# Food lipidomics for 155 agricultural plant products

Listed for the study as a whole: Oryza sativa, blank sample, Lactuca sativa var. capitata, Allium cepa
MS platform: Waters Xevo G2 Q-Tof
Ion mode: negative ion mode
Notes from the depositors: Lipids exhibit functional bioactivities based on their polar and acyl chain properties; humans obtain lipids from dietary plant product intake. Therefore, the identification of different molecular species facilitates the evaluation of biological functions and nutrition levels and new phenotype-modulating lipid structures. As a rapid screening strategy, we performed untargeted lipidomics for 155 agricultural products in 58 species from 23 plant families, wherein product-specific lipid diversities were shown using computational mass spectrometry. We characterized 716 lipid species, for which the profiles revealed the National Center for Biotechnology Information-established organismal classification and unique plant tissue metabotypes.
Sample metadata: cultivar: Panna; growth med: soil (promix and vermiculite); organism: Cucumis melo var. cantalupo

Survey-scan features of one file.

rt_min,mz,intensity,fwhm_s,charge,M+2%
5.15,961.5030,3.9e2,4,-,-
5.15,825.5585,2.8e2,2,-,-
5.15,1009.5449,2.6e2,4,-,-
5.15,627.5492,2.5e2,2,-,-
5.16,959.5009,7.1e2,3,-,-
5.16,670.4479,6.5e2,2,-,-
5.16,1014.5244,5.3e2,12,-,-
5.16,962.4925,3.3e2,4,-,-
5.16,876.6458,2.2e2,2,-,-
5.16,840.5778,5.6e2,4,-,-
5.16,1011.5448,4.7e2,3,-,-
5.16,867.5853,4.2e2,2,-,-
5.16,859.6406,3.8e2,2,-,-
5.16,723.5451,3.4e2,1,-,-
5.16,879.6268,3.2e2,3,-,-
5.16,106.0432,2.2e2,3,-,-
5.17,692.4436,6.1e2,2,-,-
5.17,830.5988,5.2e2,5,1,-
5.17,599.5294,4.1e2,2,-,-
5.17,813.5758,2.4e2,2,-,-
5.17,257.8208,2.1e2,3,-,-
5.17,626.5498,5.2e2,4,-,-
5.17,144.8781,3.0e2,6,-,-
5.17,895.6169,2.5e2,2,-,-
5.18,691.4326,6.1e2,2,-,-
5.18,695.4663,4.6e2,1,-,-
5.18,299.2039,3.8e2,4,-,-
5.18,144.8821,3.3e2,5,-,-
5.18,650.3725,2.4e2,2,-,-
5.18,984.5276,4.2e2,9,-,-
5.18,961.4855,3.8e2,2,-,-
5.18,1301.7539,2.7e2,2,-,-
5.18,848.5956,2.6e2,3,-,-
5.18,101.9334,2.2e2,3,-,-
5.18,883.5477,7.5e2,5,-,-
5.18,848.6408,3.0e2,2,-,-
5.18,691.5684,2.7e2,1,-,-
5.19,972.7053,7.4e2,5,1,43
5.20,973.5592,2.2e2,12,-,-
5.20,1012.5940,2.0e2,2,-,-
